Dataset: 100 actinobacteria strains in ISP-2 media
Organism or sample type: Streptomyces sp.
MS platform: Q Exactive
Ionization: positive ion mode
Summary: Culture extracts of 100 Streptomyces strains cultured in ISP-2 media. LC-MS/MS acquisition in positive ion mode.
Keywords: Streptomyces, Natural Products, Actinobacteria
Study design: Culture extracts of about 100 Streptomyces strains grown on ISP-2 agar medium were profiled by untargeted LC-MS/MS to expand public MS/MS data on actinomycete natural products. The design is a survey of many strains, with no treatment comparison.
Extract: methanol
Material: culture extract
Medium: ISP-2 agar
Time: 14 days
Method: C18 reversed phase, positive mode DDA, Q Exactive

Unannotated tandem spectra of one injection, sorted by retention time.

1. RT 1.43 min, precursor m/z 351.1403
w, 0-15% at m/z 128.0707 / 141.0661 / 159.0769 / 166.0864 / 177.0404 / 187.0247 / 205.0352 / 269.1856 / 271.1014 / 289.1120 / 305.1351 / 333.1300.
m, 15-50% at m/z 270.0982.
s, 50-100% at m/z 288.1088 / 351.1407.

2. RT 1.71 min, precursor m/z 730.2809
w, 0-15% at m/z 127.0391 / 178.0582 / 194.1024 / 321.0974 / 370.1499 / 515.1953.
m, 15-50% at m/z 145.0496 / 514.1920.
s, 50-100% at m/z 177.0547.

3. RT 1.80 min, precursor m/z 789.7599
w, 0-15% at m/z 127.0390 / 145.0496 / 159.0440 / 178.0580 / 194.1026 / 424.0911 / 426.1084 / 447.1077 / 479.1051 / 515.1954 / 516.1981 / 537.1765 / 552.1391.
m, 15-50% at m/z 478.1021 / 514.1920.
s, 50-100% at m/z 177.0546 / 536.1738.

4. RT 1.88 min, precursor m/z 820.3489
w, 0-15% at m/z 127.0390 / 178.0580 / 321.0972 / 370.1496 / 496.1813 / 515.1954.
m, 15-50% at m/z 145.0496 / 514.1921.
s, 50-100% at m/z 177.0547.

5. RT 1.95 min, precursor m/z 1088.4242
w, 0-15% at m/z 109.0285 / 127.0390 / 145.0496 / 163.0602 / 211.0966 / 248.1211 / 325.1132.
m, 15-50% at m/z 229.1072.
s, 50-100% at m/z 247.1178.

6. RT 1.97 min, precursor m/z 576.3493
w, 0-15% at m/z 130.0976 / 174.1238 / 242.1862 / 256.0928 / 288.1918 / 356.2544 / 392.1321 / 478.3271 / 496.3383 / 497.3415 / 515.3522 / 534.1594 / 535.1617 / 536.1736 / 558.3391 / 559.3431.
m, 15-50% at m/z 514.3488.
s, 50-100% at m/z 576.3495.

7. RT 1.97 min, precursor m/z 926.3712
w, 0-15% at m/z 109.0284 / 127.0390 / 145.0496 / 211.0965 / 230.1104 / 248.1210.
m, 15-50% at m/z 229.1072.
s, 50-100% at m/z 247.1177.

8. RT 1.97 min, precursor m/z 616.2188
w, 0-15% at m/z 136.0370 / 177.0546 / 193.0948 / 213.0481 / 227.1032 / 296.0854 / 315.0989 / 325.1119 / 343.1222 / 398.1649 / 399.1679 / 429.2347 / 444.1694 / 569.2181 / 572.1932 / 598.2082.
m, 15-50% at m/z 314.0959.
s, 50-100% at m/z 616.2187.

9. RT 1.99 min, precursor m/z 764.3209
w, 0-15% at m/z 103.0753 / 109.0284 / 123.0442 / 211.0965 / 230.1105 / 248.1212 / 295.1653 / 321.0971 / 534.1581 / 746.4398.
m, 15-50% at m/z 127.0390 / 145.0496 / 177.0547 / 229.1072.
s, 50-100% at m/z 247.1177.

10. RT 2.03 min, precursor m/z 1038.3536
w, 0-15% at m/z 114.0548 / 127.0391 / 145.0495 / 161.0638 / 178.0579 / 202.1072 / 270.1329 / 288.1439 / 321.0968 / 336.1079 / 369.1375 / 512.1761 / 527.1869.
m, 15-50% at m/z 100.0393 / 192.0866 / 368.1341.
s, 50-100% at m/z 160.0605 / 177.0546.

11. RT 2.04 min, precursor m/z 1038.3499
w, 0-15% at m/z 100.0393 / 114.0549 / 127.0389 / 145.0495 / 161.0637 / 178.0581 / 191.0702 / 202.1074 / 288.1441 / 321.0965 / 336.1072 / 512.1763 / 527.1870 / 654.2672.
m, 15-50% at m/z 192.0866 / 368.1340.
s, 50-100% at m/z 160.0605 / 177.0546.

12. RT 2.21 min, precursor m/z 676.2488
w, 0-15% at m/z 131.0815 / 185.0923 / 361.0458 / 379.0567 / 658.3882.
s, 50-100% at m/z 676.2489.

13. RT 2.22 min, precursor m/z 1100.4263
w, 0-15% at m/z 116.0790 / 123.0441 / 127.0389 / 128.0706 / 147.0845 / 163.0604 / 177.0547 / 223.0960 / 289.0910 / 305.1423 / 422.1728.
m, 15-50% at m/z 145.0495 / 146.0811 / 241.1070 / 304.1389 / 421.1706.
s, 50-100% at m/z 115.0753 / 259.1176.

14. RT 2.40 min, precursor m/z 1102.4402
w, 0-15% at m/z 127.0390 / 145.0497 / 225.1123 / 262.1368 / 304.1394 / 325.1128.
m, 15-50% at m/z 243.1229.
s, 50-100% at m/z 261.1335.

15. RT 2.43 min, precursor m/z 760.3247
w, 0-15% at m/z 110.0600 / 111.0442 / 123.0440 / 127.0390 / 128.0706 / 147.0845 / 243.1225 / 261.1333 / 268.1178 / 286.1285 / 305.1426.
s, 50-100% at m/z 146.0812 / 304.1391.

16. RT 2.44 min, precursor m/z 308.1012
w, 0-15% at m/z 120.0808 / 129.1022 / 148.0757 / 166.0863 / 194.0813 / 198.0913 / 216.1020 / 234.1125 / 240.1341 / 244.0971 / 245.0449 / 247.0867 / 263.1114 / 264.1130 / 277.0344 / 290.1027.
m, 15-50% at m/z 262.1076.
s, 50-100% at m/z 308.1028.

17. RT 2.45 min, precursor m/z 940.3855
w, 0-15% at m/z 109.0285 / 127.0390 / 145.0496 / 225.1122 / 244.1262 / 262.1367.
m, 15-50% at m/z 243.1228.
s, 50-100% at m/z 261.1333.

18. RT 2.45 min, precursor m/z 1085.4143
w, 0-15% at m/z 109.0285 / 145.0496 / 146.0812 / 163.0601 / 225.1122 / 244.1261 / 262.1366 / 304.1391.
m, 15-50% at m/z 127.0390 / 243.1228.
s, 50-100% at m/z 261.1333.

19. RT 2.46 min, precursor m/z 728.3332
w, 0-15% at m/z 111.0440 / 112.0757 / 130.0864 / 136.0753 / 184.0967 / 203.1109 / 252.1232 / 289.1477 / 728.3308.
m, 15-50% at m/z 270.1336 / 288.1442.
s, 50-100% at m/z 202.1074.

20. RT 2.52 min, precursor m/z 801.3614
w, 0-15% at m/z 261.0760 / 279.0863 / 304.1389 / 408.1885 / 423.1638 / 426.1984 / 498.2195 / 516.1935 / 517.2324 / 566.2031 / 783.2781.
m, 15-50% at m/z 137.0458 / 155.0815 / 254.1501 / 369.1766 / 380.1934 / 422.1600.
s, 50-100% at m/z 516.2302.

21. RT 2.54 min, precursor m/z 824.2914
w, 0-15% at m/z 110.0600 / 123.0441 / 128.0706 / 137.0458 / 224.0920 / 250.1076 / 268.1183 / 287.1321 / 304.1391 / 322.0684 / 348.0836 / 366.0956 / 385.1085.
m, 15-50% at m/z 146.0812.
s, 50-100% at m/z 286.1286 / 384.1056.

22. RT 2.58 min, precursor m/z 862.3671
w, 0-15% at m/z 199.1806 / 227.1755 / 241.0821 / 243.1341 / 245.0764 / 261.1447 / 461.1524 / 490.1497 / 557.2088 / 574.2360.
m, 15-50% at m/z 231.0612 / 259.0925 / 360.1037 / 372.1761 / 374.1190 / 471.1353 / 602.2307.
s, 50-100% at m/z 489.1466.

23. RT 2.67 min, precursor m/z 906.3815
w, 0-15% at m/z 110.0599 / 111.0440 / 123.0440 / 127.0389 / 128.0706 / 145.0497 / 147.0844 / 159.0650 / 286.1281 / 305.1427 / 563.3183.
m, 15-50% at m/z 177.0757.
s, 50-100% at m/z 146.0812 / 304.1390.

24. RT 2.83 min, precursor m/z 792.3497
w, 0-15% at m/z 109.0284 / 113.0960 / 123.0440 / 131.1067 / 141.0546 / 145.0495 / 239.1277 / 258.1417 / 276.1522.
m, 15-50% at m/z 127.0389.
s, 50-100% at m/z 257.1383 / 275.1488.

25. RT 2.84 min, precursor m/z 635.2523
w, 0-15% at m/z 116.0707 / 153.0158 / 185.1650 / 213.1592 / 275.1487 / 289.0858 / 295.1634 / 300.0760 / 301.0829 / 311.0679 / 315.1425 / 343.0950 / 344.0987 / 441.0950 / 460.1087 / 477.1928.
m, 15-50% at m/z 459.1049.
s, 50-100% at m/z 635.2523.

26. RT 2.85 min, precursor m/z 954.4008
w, 0-15% at m/z 109.0285 / 113.0961 / 123.0441 / 145.0496 / 239.1279 / 258.1419 / 276.1523.
m, 15-50% at m/z 127.0390.
s, 50-100% at m/z 257.1384 / 275.1489.

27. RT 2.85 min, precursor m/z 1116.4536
w, 0-15% at m/z 109.0285 / 113.0961 / 127.0390 / 145.0496 / 163.0601 / 239.1278 / 258.1418 / 276.1523.
m, 15-50% at m/z 257.1384.
s, 50-100% at m/z 275.1489.

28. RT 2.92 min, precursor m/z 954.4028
w, 0-15% at m/z 109.0285 / 123.0441 / 145.0495 / 146.0812 / 239.1278 / 258.1420 / 276.1523 / 304.1390.
m, 15-50% at m/z 127.0390 / 257.1384.
s, 50-100% at m/z 275.1489.

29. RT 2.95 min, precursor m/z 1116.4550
w, 0-15% at m/z 109.0284 / 113.0960 / 127.0390 / 128.0705 / 145.0497 / 163.0601 / 239.1278 / 258.1420 / 276.1523 / 305.1428.
m, 15-50% at m/z 146.0812 / 257.1384 / 304.1391.
s, 50-100% at m/z 275.1490.

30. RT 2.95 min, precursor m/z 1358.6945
w, 0-15% at m/z 128.0706 / 166.0865 / 183.1131 / 257.1387 / 275.1489 / 283.1286 / 286.1282 / 301.1396 / 305.1426 / 402.2428 / 602.3592 / 758.3445.
m, 15-50% at m/z 146.0813 / 201.1234.
s, 50-100% at m/z 304.1392 / 401.2397 / 601.3559.

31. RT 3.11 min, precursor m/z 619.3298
w, 0-15% at m/z 112.0394 / 166.0863 / 202.0905 / 219.1341 / 283.1294 / 301.1396 / 401.2031 / 419.2503.
m, 15-50% at m/z 201.1234.
s, 50-100% at m/z 201.0870.

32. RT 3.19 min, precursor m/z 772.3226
w, 0-15% at m/z 100.0757 / 110.0601 / 111.0441 / 123.0441 / 128.0706 / 147.0844 / 194.1024 / 196.1120 / 220.0820 / 241.1054 / 258.1126 / 268.1180 / 286.1284 / 305.1424.
m, 15-50% at m/z 240.1019.
s, 50-100% at m/z 146.0812 / 304.1391.

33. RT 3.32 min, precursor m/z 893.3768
w, 0-15% at m/z 110.0602 / 111.0441 / 123.0441 / 128.0706 / 147.0845 / 257.1385 / 268.1181 / 275.1487 / 286.1285 / 305.1425.
s, 50-100% at m/z 146.0812 / 304.1391.

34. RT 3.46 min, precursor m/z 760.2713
w, 0-15% at m/z 462.2245 / 527.2265 / 555.2134.
m, 15-50% at m/z 460.2092 / 492.2357 / 509.2621 / 575.2034 / 624.2433 / 656.2690 / 667.2294 / 684.2562 / 699.2558 / 728.2460 / 760.2720.
s, 50-100% at m/z 494.1973 / 526.2231 / 623.2396 / 655.2659.

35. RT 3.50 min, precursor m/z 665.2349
w, 0-15% at m/z 159.0806 / 188.1151 / 219.1380 / 398.1582 / 410.1573 / 432.2150 / 442.2005 / 461.2120 / 506.2508 / 525.2637.
m, 15-50% at m/z 159.1169 / 172.0883 / 460.2093 / 474.2255 / 493.2390 / 524.2620.
s, 50-100% at m/z 187.1118 / 492.2357.

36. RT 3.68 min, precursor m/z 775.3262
w, 0-15% at m/z 159.1170 / 187.1120 / 275.1488 / 417.1520 / 436.1660 / 479.1526 / 639.2971 / 652.3088 / 671.3229 / 683.2618 / 687.3475 / 699.3098 / 714.3148 / 731.3367 / 739.3047.
m, 15-50% at m/z 638.2938.
s, 50-100% at m/z 435.1627 / 670.3207.

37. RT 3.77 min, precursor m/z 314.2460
w, 0-15% at m/z 110.0601 / 128.0707 / 216.1019 / 232.2061 / 240.1956 / 240.2071 / 251.2198 / 254.1174 / 255.1212 / 258.2063 / 260.2009 / 279.2151 / 297.2265.
m, 15-50% at m/z 250.2166 / 252.2434 / 296.2216.
s, 50-100% at m/z 278.2115 / 314.2438.

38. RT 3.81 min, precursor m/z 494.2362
w, 0-15% at m/z 198.0818 / 227.1043 / 259.1305 / 265.1411 / 294.1677 / 308.1470 / 357.2036 / 369.1672 / 383.1833 / 390.2335 / 402.1971 / 418.2200 / 434.2231.
m, 15-50% at m/z 389.2299 / 401.1936 / 494.2365.
s, 50-100% at m/z 197.0784 / 433.2197.

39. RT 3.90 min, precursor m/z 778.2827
w, 0-15% at m/z 159.1169 / 187.1118 / 430.1836 / 479.2244 / 480.2359 / 495.2480 / 496.2292 / 511.2497 / 527.2729 / 539.2355 / 572.2665 / 641.2507.
m, 15-50% at m/z 478.2203 / 571.2627.
s, 50-100% at m/z 510.2464.

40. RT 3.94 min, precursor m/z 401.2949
w, 0-15% at m/z 105.0336 / 114.1026 / 223.0865 / 238.2278 / 263.2118 / 267.2431 / 313.2305 / 338.2997 / 339.2099 / 370.2524 / 386.2706.
m, 15-50% at m/z 306.2542 / 331.2415.
s, 50-100% at m/z 337.2964 / 401.2945.

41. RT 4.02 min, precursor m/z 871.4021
w, 0-15% at m/z 102.0372 / 131.0637 / 150.0779 / 154.0500 / 159.0587 / 159.0806 / 159.1169 / 187.1118 / 243.1165 / 262.1301 / 265.1371 / 289.1215 / 406.2014 / 424.2119 / 438.2266 / 456.2375.
s, 50-100% at m/z 149.0744 / 261.1267.

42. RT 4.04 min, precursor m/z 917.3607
w, 0-15% at m/z 159.0805 / 172.0883 / 184.0971 / 227.1387 / 259.1112 / 261.1270 / 325.1155 / 438.1696 / 466.1693 / 540.2372 / 676.3049 / 758.3672 / 787.3578.
m, 15-50% at m/z 159.1169 / 187.1117 / 694.3157 / 727.3453.
s, 50-100% at m/z 726.3420.

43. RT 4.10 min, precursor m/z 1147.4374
w, 0-15% at m/z 159.0806 / 159.1168 / 187.0165 / 240.0061 / 338.0900 / 427.0776 / 438.2294 / 443.0739 / 588.1788 / 618.1885 / 775.6426 / 1083.0764.
m, 15-50% at m/z 187.1117 / 371.0888 / 402.0829 / 445.0900 / 620.2047.
s, 50-100% at m/z 417.0939.

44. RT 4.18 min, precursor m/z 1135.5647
w, 0-15% at m/z 146.0813 / 187.1115 / 189.1273 / 304.1391 / 481.2747 / 497.2986 / 542.2910 / 556.2521 / 617.2687.
s, 50-100% at m/z 480.2722 / 541.2884.

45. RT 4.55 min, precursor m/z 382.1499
w, 0-15% at m/z 118.0862 / 189.1103 / 206.1176 / 266.1176.
s, 50-100% at m/z 188.1069.

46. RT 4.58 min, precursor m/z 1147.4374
m, 15-50% at m/z 187.0165 / 214.0276 / 265.0508 / 311.0797 / 382.0937 / 399.0831 / 415.0784 / 461.1199 / 487.0988 / 705.2227 / 974.3483 / 992.3577 / 1054.3951.
s, 50-100% at m/z 360.0733 / 417.0945 / 428.0992 / 445.0893 / 620.2055.

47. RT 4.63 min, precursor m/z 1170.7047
w, 0-15% at m/z 160.1146 / 174.1240 / 187.1119 / 242.1865 / 331.3079 / 446.2874 / 516.3305 / 542.3467 / 560.3546 / 561.3558 / 596.3897 / 657.4215 / 786.6387 / 1038.0146 / 1134.6827 / 1152.6895 / 1153.6992.
s, 50-100% at m/z 1170.7047.

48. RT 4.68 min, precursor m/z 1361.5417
w, 0-15% at m/z 138.0549 / 147.0764 / 185.0920 / 290.1345 / 301.1520 / 430.1933 / 474.2192 / 592.2657 / 669.2716 / 687.2840 / 979.4078.
m, 15-50% at m/z 319.1612 / 484.2039 / 502.2145 / 776.3304.
s, 50-100% at m/z 359.1561 / 448.2038 / 591.2621.

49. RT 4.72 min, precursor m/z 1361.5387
w, 0-15% at m/z 138.0547 / 147.0763 / 185.0921 / 204.0867 / 290.1346 / 301.1509 / 329.1327 / 430.1930 / 573.2493 / 592.2637 / 687.2850.
m, 15-50% at m/z 484.2040 / 502.2140 / 776.3311.
s, 50-100% at m/z 319.1612 / 359.1561 / 448.2038 / 591.2623.

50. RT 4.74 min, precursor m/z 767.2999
w, 0-15% at m/z 131.0855 / 159.1167 / 172.0880 / 187.1115 / 426.1522 / 444.1620 / 560.2614 / 582.2309 / 586.2757 / 588.2567 / 618.3026 / 620.2828 / 631.2692 / 647.2947 / 688.2720.
m, 15-50% at m/z 630.2672 / 663.2965.
s, 50-100% at m/z 662.2937.

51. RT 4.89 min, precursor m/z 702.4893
w, 0-15% at m/z 282.2539 / 378.3478 / 600.4583 / 601.4619 / 623.4825 / 641.4930.
m, 15-50% at m/z 622.4791 / 640.4896 / 659.5033.
s, 50-100% at m/z 658.5002.

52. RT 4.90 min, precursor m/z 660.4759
w, 0-15% at m/z 226.2167 / 265.2273 / 283.2575 / 304.1152 / 378.3479 / 379.3514 / 522.1799 / 601.4613 / 602.4641 / 605.4719 / 606.4753 / 625.4890 / 642.4953.
m, 15-50% at m/z 282.2539 / 624.4858 / 641.4929.
s, 50-100% at m/z 623.4824 / 660.4807.

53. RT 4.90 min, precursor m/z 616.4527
w, 0-15% at m/z 167.0704 / 226.2165 / 251.2118 / 265.2273 / 282.2539 / 283.2573 / 329.2950 / 343.3107 / 361.3214 / 378.3478 / 379.3510 / 554.4531 / 580.4313 / 598.4427 / 599.4461.
s, 50-100% at m/z 616.4531.

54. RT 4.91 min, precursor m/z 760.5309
w, 0-15% at m/z 265.2271 / 282.2539 / 378.3478 / 600.4583 / 601.4622 / 622.4791 / 623.4831 / 640.4896 / 641.4932 / 658.5002 / 662.5102 / 663.5137 / 681.5247 / 698.5314 / 742.5214 / 743.5245.
m, 15-50% at m/z 680.5208.
s, 50-100% at m/z 760.5319.

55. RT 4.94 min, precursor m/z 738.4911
w, 0-15% at m/z 265.2272 / 280.2381 / 283.2571 / 376.3318 / 395.3462 / 702.4695 / 703.4631 / 720.4807 / 721.4807.
m, 15-50% at m/z 282.2540.
s, 50-100% at m/z 394.3428 / 738.4901.

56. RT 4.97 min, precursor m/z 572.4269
w, 0-15% at m/z 226.2165 / 251.2117 / 265.2273 / 282.2539 / 283.2573 / 329.2950 / 343.3109 / 360.3372 / 361.3214 / 378.3477 / 379.3510 / 492.4165 / 510.4260 / 536.4058 / 554.4164 / 555.4197.
s, 50-100% at m/z 572.4269.

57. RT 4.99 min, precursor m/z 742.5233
w, 0-15% at m/z 159.1168 / 187.1116 / 378.3479 / 394.3431 / 604.4703 / 641.4936 / 644.4993 / 698.4940 / 724.5186.
m, 15-50% at m/z 282.2540 / 623.4822 / 663.5148 / 681.5249.
s, 50-100% at m/z 622.4791 / 640.4897 / 662.5109 / 680.5218 / 742.5212.

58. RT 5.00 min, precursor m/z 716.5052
w, 0-15% at m/z 226.2168 / 265.2274 / 282.2539 / 296.2695 / 361.3211 / 378.3478 / 604.4688 / 614.4737 / 615.4764 / 636.4948 / 641.4927 / 655.5086.
m, 15-50% at m/z 623.4825 / 640.4896 / 654.5052 / 673.5192.
s, 50-100% at m/z 622.4791 / 672.5159.

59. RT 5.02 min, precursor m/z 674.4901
w, 0-15% at m/z 107.0855 / 226.2165 / 265.2274 / 266.2309 / 283.2380 / 296.2697 / 322.3105 / 343.3108 / 344.3144 / 361.3214 / 362.3243 / 392.3633 / 615.4773 / 638.5009 / 656.5148.
m, 15-50% at m/z 637.4981 / 655.5087.
s, 50-100% at m/z 674.4877.

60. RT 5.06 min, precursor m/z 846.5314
w, 0-15% at m/z 642.4691 / 664.4897 / 700.5104 / 704.5217 / 708.4789 / 722.5308 / 743.5241 / 748.5104 / 766.5211 / 785.5352 / 828.5200.
m, 15-50% at m/z 282.2539 / 378.3478 / 742.5213 / 784.5307 / 803.5454.
s, 50-100% at m/z 802.5420 / 846.5292.

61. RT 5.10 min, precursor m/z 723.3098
w, 0-15% at m/z 159.1168 / 187.1117 / 328.0813 / 366.1332 / 398.1589 / 426.1528 / 442.1500 / 444.1636 / 560.2616 / 582.2305 / 588.2578 / 618.3026 / 620.2817 / 631.2703 / 680.4832.
m, 15-50% at m/z 630.2676 / 663.2971.
s, 50-100% at m/z 662.2937.

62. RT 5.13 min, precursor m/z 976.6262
w, 0-15% at m/z 378.3480 / 642.4684 / 664.4893 / 686.4597 / 700.5111 / 708.4789 / 744.5006 / 818.5891 / 873.6265 / 878.6101 / 914.6307 / 922.5987 / 958.6187.
m, 15-50% at m/z 282.2541 / 872.6201 / 933.6443.
s, 50-100% at m/z 932.6417 / 976.6248.

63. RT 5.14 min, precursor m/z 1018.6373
w, 0-15% at m/z 341.1470 / 584.4292 / 622.4441 / 640.4537 / 658.4631 / 666.4294 / 684.4438 / 920.6162 / 938.6307 / 964.6034 / 982.6219 / 1000.6327.
m, 15-50% at m/z 320.3060 / 914.6298 / 956.6403 / 975.6549.
s, 50-100% at m/z 974.6517 / 1018.6404.

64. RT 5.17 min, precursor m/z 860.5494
w, 0-15% at m/z 226.2164 / 265.2274 / 392.3642 / 656.4856 / 678.5074 / 714.5262 / 718.5370 / 722.4897 / 736.5460 / 762.5272 / 780.5372 / 798.5483 / 842.5338.
m, 15-50% at m/z 296.2696 / 756.5367 / 817.5618.
s, 50-100% at m/z 816.5577 / 860.5455.

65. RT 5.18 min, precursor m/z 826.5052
w, 0-15% at m/z 226.2162 / 273.1122 / 283.2558 / 379.3508 / 722.4943 / 723.4954 / 740.5059 / 764.5051 / 765.5092 / 808.4950.
m, 15-50% at m/z 282.2540 / 378.3478 / 783.5195.
s, 50-100% at m/z 782.5159 / 826.5059.

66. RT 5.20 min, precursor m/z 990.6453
w, 0-15% at m/z 226.2167 / 265.2275 / 296.2696 / 392.3637 / 656.4853 / 678.5040 / 700.4734 / 722.4945 / 758.5143 / 892.6263 / 928.6451 / 936.6151 / 972.6357.
m, 15-50% at m/z 714.5259 / 886.6348 / 947.6600.
s, 50-100% at m/z 946.6570 / 990.6439.

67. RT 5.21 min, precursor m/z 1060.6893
w, 0-15% at m/z 378.3480 / 642.4699 / 682.5003 / 686.4601 / 700.5119 / 708.4831 / 744.4992 / 956.6792 / 962.6658 / 998.6911 / 999.6912 / 1006.6583 / 1015.6679 / 1042.6781.
m, 15-50% at m/z 282.2539 / 1017.7025.
s, 50-100% at m/z 1016.6995 / 1060.6893.

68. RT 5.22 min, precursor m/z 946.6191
w, 0-15% at m/z 226.2166 / 265.2275 / 296.2697 / 361.3214 / 392.3639 / 656.4847 / 722.4949 / 758.5159 / 843.6122 / 848.5991 / 884.6199 / 892.5884 / 928.6085.
m, 15-50% at m/z 714.5266 / 842.6098 / 903.6346.
s, 50-100% at m/z 902.6313 / 946.6197.

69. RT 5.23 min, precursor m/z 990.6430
w, 0-15% at m/z 226.2160 / 265.2277 / 296.2696 / 361.3207 / 656.4855 / 678.5027 / 714.5250 / 722.4901 / 758.5124 / 886.6354 / 887.6335 / 892.6182 / 928.6457 / 936.6099 / 972.6286.
m, 15-50% at m/z 947.6602.
s, 50-100% at m/z 946.6567 / 990.6403.

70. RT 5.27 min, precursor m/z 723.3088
w, 0-15% at m/z 426.1519 / 444.1625 / 560.2616 / 586.2770 / 588.2552 / 618.3041 / 618.4838 / 648.2955 / 678.5052 / 679.5084 / 691.2832.
m, 15-50% at m/z 582.2307 / 631.2706 / 647.2946 / 663.2969 / 723.3094.
s, 50-100% at m/z 630.2672 / 662.2935.

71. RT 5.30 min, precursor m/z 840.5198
w, 0-15% at m/z 226.2167 / 265.2274 / 273.1121 / 291.1227 / 296.2696 / 322.3102 / 343.3104 / 351.1436 / 361.3213 / 392.3636 / 395.1329 / 736.5099 / 754.5179 / 778.5204 / 822.5074.
m, 15-50% at m/z 797.5345.
s, 50-100% at m/z 796.5314 / 840.5203.

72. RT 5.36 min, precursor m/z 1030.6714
w, 0-15% at m/z 265.2276 / 296.2696 / 392.3636 / 656.4849 / 700.4734 / 714.5262 / 758.5163 / 926.6491 / 927.6579 / 950.6281 / 969.6432 / 976.6477 / 994.6225 / 1012.6448.
m, 15-50% at m/z 968.6400 / 987.6777.
s, 50-100% at m/z 986.6784 / 1030.6720.

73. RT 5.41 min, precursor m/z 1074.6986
w, 0-15% at m/z 282.2536 / 296.2696 / 656.4850 / 714.5259 / 722.4943 / 758.5159 / 970.6938 / 994.6541 / 1013.6736 / 1020.6757 / 1029.6683 / 1038.6477 / 1057.6617.
m, 15-50% at m/z 1012.6663 / 1031.7108 / 1056.6606.
s, 50-100% at m/z 1030.7098 / 1074.6973.

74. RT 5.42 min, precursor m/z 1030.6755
w, 0-15% at m/z 265.2275 / 296.2697 / 392.3644 / 656.4861 / 714.5265 / 715.5275 / 758.5145 / 926.6673 / 932.6582 / 950.6300 / 968.6541 / 976.6425 / 994.6384 / 1012.6610.
m, 15-50% at m/z 985.6755 / 987.6888.
s, 50-100% at m/z 986.6866 / 1030.6747.
